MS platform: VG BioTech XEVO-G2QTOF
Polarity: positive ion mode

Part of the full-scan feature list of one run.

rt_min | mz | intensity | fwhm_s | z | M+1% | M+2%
6.03 | 125.095 | 1.4e2 | 3 | - | - | -
6.04 | 485.255 | 6.4e2 | 4 | - | - | -
6.30 | 169.088 | 4.7e1 | 7 | - | - | -
6.44 | 433.235 | 6.4e1 | 3 | - | - | -
6.53 | 265.163 | 7.0e1 | 2 | - | - | -
6.55 | 436.251 | 1.7e2 | 2 | - | - | -
6.56 | 265.160 | 9.6e1 | 1 | - | - | -
6.68 | 109.099 | 7.7e1 | 3 | - | - | -
6.69 | 217.197 | 5.3e2 | 2 | - | - | -
6.69 | 133.103 | 7.6e1 | 3 | - | - | -
6.71 | 107.085 | 4.5e1 | 8 | - | - | -
6.89 | 155.085 | 5.6e1 | 13 | - | - | -
6.91 | 973.530 | 1.6e4 | 3 | 1 | 66 | 22
6.91 | 283.169 | 6.6e3 | 3 | - | - | -
6.91 | 169.086 | 5.3e3 | 5 | 1 | 9 | -
6.91 | 265.158 | 3.5e3 | 3 | - | - | -
6.91 | 637.332 | 2.7e2 | 3 | - | - | -
6.91 | 956.515 | 2.4e2 | 4 | - | - | -
6.92 | 472.264 | 8.7e1 | 3 | - | - | -
6.92 | 282.148 | 6.5e1 | 7 | - | - | -
6.92 | 387.230 | 5.1e1 | 4 | - | - | -
6.93 | 264.152 | 7.4e1 | 3 | - | - | -
7.22 | 433.231 | 6.8e2 | 5 | - | - | -
7.23 | 415.228 | 2.7e2 | 4 | - | - | -
7.24 | 263.145 | 1.2e2 | 5 | - | - | -
7.24 | 107.084 | 8.8e1 | 5 | - | - | -
7.25 | 287.149 | 1.5e2 | 4 | - | - | -
7.25 | 225.126 | 4.0e1 | 5 | - | - | -
7.41 | 143.066 | 8.3e1 | 4 | - | - | -
7.42 | 435.249 | 7.7e2 | 4 | 1 | 38 | -
7.59 | 497.268 | 2.3e2 | 3 | - | - | -
7.61 | 479.260 | 1.2e2 | 2 | - | - | -
7.78 | 451.244 | 2.9e2 | 2 | - | - | -
7.78 | 433.240 | 1.0e2 | 2 | - | - | -
7.80 | 171.078 | 7.0e1 | 3 | - | - | -
8.49 | 336.264 | 1.2e2 | 2 | - | - | -
8.51 | 519.331 | 4.9e2 | 3 | - | - | -
8.52 | 186.073 | 7.9e1 | 2 | - | - | -
8.52 | 184.073 | 2.9e3 | 3 | - | - | -
8.53 | 518.325 | 1.7e3 | 5 | - | - | -
